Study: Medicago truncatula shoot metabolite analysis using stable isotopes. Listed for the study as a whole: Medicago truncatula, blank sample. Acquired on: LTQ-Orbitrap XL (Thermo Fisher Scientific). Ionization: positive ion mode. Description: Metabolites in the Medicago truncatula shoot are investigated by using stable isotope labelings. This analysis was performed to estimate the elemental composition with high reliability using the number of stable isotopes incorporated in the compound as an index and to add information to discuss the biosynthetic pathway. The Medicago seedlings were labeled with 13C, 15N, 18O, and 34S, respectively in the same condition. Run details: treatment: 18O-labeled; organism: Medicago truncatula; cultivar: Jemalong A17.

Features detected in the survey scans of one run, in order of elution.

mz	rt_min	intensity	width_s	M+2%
502.275	27.93	2.1e5	10	-
421.311	27.93	1.9e5	13	-
507.231	27.93	1.5e5	10	-
793.402	27.93	1.4e5	13	-
1235.572	27.93	1.1e5	10	-
485.249	27.93	1.1e5	10	-
1444.217	27.93	1.0e5	8	-
665.391	27.97	3.4e5	19	-
1041.424	27.97	2.3e5	17	-
515.382	27.97	1.2e5	11	-
575.214	28.00	1.2e5	9	-
749.376	28.00	1.1e5	11	-
981.519	28.04	7.0e5	9	-
542.282	28.04	3.9e5	9	-
960.518	28.04	2.5e5	9	-
955.517	28.04	2.4e5	9	14
811.449	28.04	2.1e5	11	-
1221.592	28.04	1.5e5	7	-
547.237	28.04	1.3e5	9	-
525.255	28.04	1.3e5	9	-
965.472	28.04	1.2e5	9	-
797.433	28.04	1.2e5	9	-
491.223	28.04	1.1e5	9	-
953.513	28.04	1.1e5	9	-
282.105	28.04	1.0e5	9	-
1106.539	28.08	2.5e5	9	-
1089.513	28.08	2.3e5	9	23
584.747	28.08	1.1e5	9	-
528.266	28.16	2.1e5	9	-
997.491	28.16	2.0e5	12	33
539.154	28.16	1.9e5	9	-
125.986	28.16	1.6e5	33	-
1089.549	28.16	1.3e5	12	-
995.487	28.16	1.3e5	10	-
537.150	28.16	1.1e5	9	-
512.210	28.20	5.3e5	12	-
1007.447	28.20	3.6e5	10	-
967.542	28.20	2.6e5	12	54
957.507	28.20	1.9e5	12	-
109.496	28.20	1.5e5	10	-
965.539	28.20	1.4e5	12	-
959.524	28.20	1.0e5	12	-
961.527	28.24	6.6e5	12	19
530.318	28.24	2.3e5	12	-
983.511	28.28	3.0e5	12	21
971.486	28.28	1.9e5	12	-
981.507	28.28	1.9e5	10	-
714.358	28.28	1.4e5	10	-
712.353	28.28	1.3e5	10	-
1000.539	28.28	1.1e5	7	-
823.359	28.31	5.1e5	10	28
838.381	28.31	3.9e5	10	-
845.341	28.31	3.2e5	10	-
257.070	28.31	3.2e5	12	-
821.355	28.31	2.2e5	10	-
431.157	28.31	2.2e5	10	-
843.337	28.31	1.4e5	10	-
430.155	28.31	1.1e5	12	-
465.234	28.39	2.6e5	10	-
483.244	28.39	2.5e5	10	-
307.103	28.39	1.3e5	10	-
453.222	28.39	1.0e5	9	-
747.360	28.43	4.8e5	10	-
944.450	28.43	4.8e5	8	21
505.226	28.43	4.8e5	10	15
765.371	28.43	3.9e5	8	-
927.424	28.43	2.6e5	8	-
949.406	28.43	1.8e5	8	-
337.129	28.43	1.7e5	10	-
483.189	28.43	1.6e5	8	-
560.226	28.46	2.4e5	9	-
335.177	28.46	2.0e5	9	-
558.221	28.46	1.4e5	9	-
333.172	28.46	1.0e5	7	-
456.208	28.49	1.2e5	10	-
458.213	28.49	1.1e5	9	-
196.047	28.51	1.1e5	14	-
195.102	28.54	4.1e5	9	-
663.293	28.54	4.1e5	9	-
442.215	28.54	4.0e5	12	18
1091.497	28.54	3.7e5	6	-
1089.493	28.54	2.6e5	6	-
442.200	28.54	1.9e5	8	-
981.520	28.54	1.8e5	9	22
447.171	28.54	1.7e5	11	-
359.096	28.54	1.7e5	9	-
893.362	28.54	1.6e5	12	52
442.250	28.54	1.6e5	12	-
232.580	28.54	1.5e5	16	-
307.139	28.54	1.3e5	9	-
888.348	28.54	1.3e5	12	-
215.561	28.54	1.2e5	16	-
443.243	28.54	1.2e5	8	-
442.206	28.54	1.1e5	12	-
299.113	28.56	7.2e5	9	12
305.124	28.56	7.2e5	9	13
497.115	28.56	6.7e5	8	18
463.159	28.56	6.1e5	12	18
143.034	28.56	5.7e5	9	-
293.087	28.56	5.6e5	9	14
1080.470	28.56	4.9e5	8	-
275.077	28.56	4.6e5	9	-
479.104	28.56	4.4e5	8	19
655.246	28.56	4.2e5	8	23
617.194	28.56	4.1e5	8	34
105.018	28.56	3.4e5	9	-
407.192	28.56	3.3e5	9	15
1273.594	28.56	3.1e5	8	62
281.103	28.56	2.9e5	9	-
290.088	28.56	2.8e5	9	-
219.050	28.56	2.7e5	9	-
311.098	28.56	2.5e5	9	-
229.035	28.56	2.5e5	11	-
213.040	28.56	2.3e5	9	-
145.050	28.56	2.2e5	9	-
484.240	28.56	2.0e5	9	-
319.103	28.56	1.9e5	9	-
583.188	28.56	1.8e5	8	30
110.557	28.56	1.8e5	9	-
599.183	28.56	1.7e5	8	-
793.336	28.56	1.7e5	8	-
515.126	28.56	1.7e5	8	-
115.039	28.56	1.6e5	9	-
691.267	28.56	1.6e5	6	25
103.076	28.56	1.5e5	9	-
759.330	28.56	1.5e5	8	-
461.094	28.56	1.5e5	9	-
153.091	28.56	1.4e5	9	-
161.045	28.56	1.2e5	11	-
485.236	28.56	1.2e5	9	-
287.038	28.56	1.2e5	9	-
1290.621	28.56	1.1e5	8	69
375.166	28.56	1.1e5	11	-
1097.453	28.56	1.0e5	6	-
442.244	28.59	3.1e5	12	-
500.235	28.59	2.3e5	9	-
442.258	28.59	1.7e5	9	-
840.387	28.59	1.2e5	9	43
553.170	28.59	1.2e5	10	-
442.265	28.59	1.1e5	11	-
447.199	28.59	1.1e5	10	-
442.179	28.59	1.0e5	8	-
195.546	28.62	5.7e5	16	-
463.150	28.62	4.7e5	18	13
203.057	28.62	3.7e5	16	-
887.345	28.62	2.9e5	12	-
416.145	28.62	1.8e5	11	-
537.139	28.62	1.7e5	8	30
175.026	28.62	1.6e5	16	-
765.371	28.67	3.6e5	9	-
837.465	28.67	3.5e5	9	40
835.461	28.67	2.4e5	9	-
503.338	28.67	1.9e5	11	-
1060.498	28.67	1.6e5	9	16
944.451	28.67	1.3e5	7	-
747.360	28.67	1.3e5	9	-
1125.562	28.73	1.1e5	8	-
552.266	28.77	1.1e5	8	-
1069.524	28.80	1.4e5	10	-
255.094	28.80	1.1e5	10	-
469.229	28.84	3.2e5	10	-
453.222	28.84	1.9e5	10	-
486.255	28.84	1.8e5	10	-
491.211	28.84	1.5e5	10	-
223.179	28.84	1.1e5	10	-
467.191	28.84	1.1e5	8	-
516.291	28.84	1.1e5	10	-
397.160	28.84	1.1e5	8	-
351.129	28.87	6.2e5	10	-
425.202	28.87	4.9e5	10	18
871.380	28.87	4.1e5	8	35
444.176	28.87	3.6e5	8	-
215.561	28.87	3.5e5	10	-
212.063	28.87	1.8e5	10	-
470.260	28.87	1.8e5	10	-
849.398	28.87	1.6e5	8	-
509.155	28.87	1.5e5	10	-
656.274	28.87	1.3e5	8	-
484.240	28.87	1.2e5	10	-
601.382	28.94	3.4e5	11	12
1089.550	28.94	3.1e5	15	24
599.378	28.94	1.6e5	13	-
1117.544	28.97	3.8e5	11	22
1125.562	29.01	1.9e5	11	39
958.502	29.01	1.4e5	9	-
487.343	29.01	1.3e5	9	-
1123.557	29.01	1.3e5	13	-
663.375	29.01	1.1e5	9	-
929.475	29.05	1.9e5	9	-
939.497	29.05	1.7e5	9	-
132.004	29.05	1.1e5	159	-
102.034	29.09	3.9e5	53	-
660.308	29.09	1.7e5	9	18
649.396	29.09	1.6e5	12	-
927.497	29.09	1.3e5	12	-
292.201	29.09	1.2e5	23	-
229.132	29.09	1.2e5	23	-
269.125	29.13	1.3e5	23	-
357.155	29.17	6.2e5	9	18
374.182	29.17	5.2e5	9	20
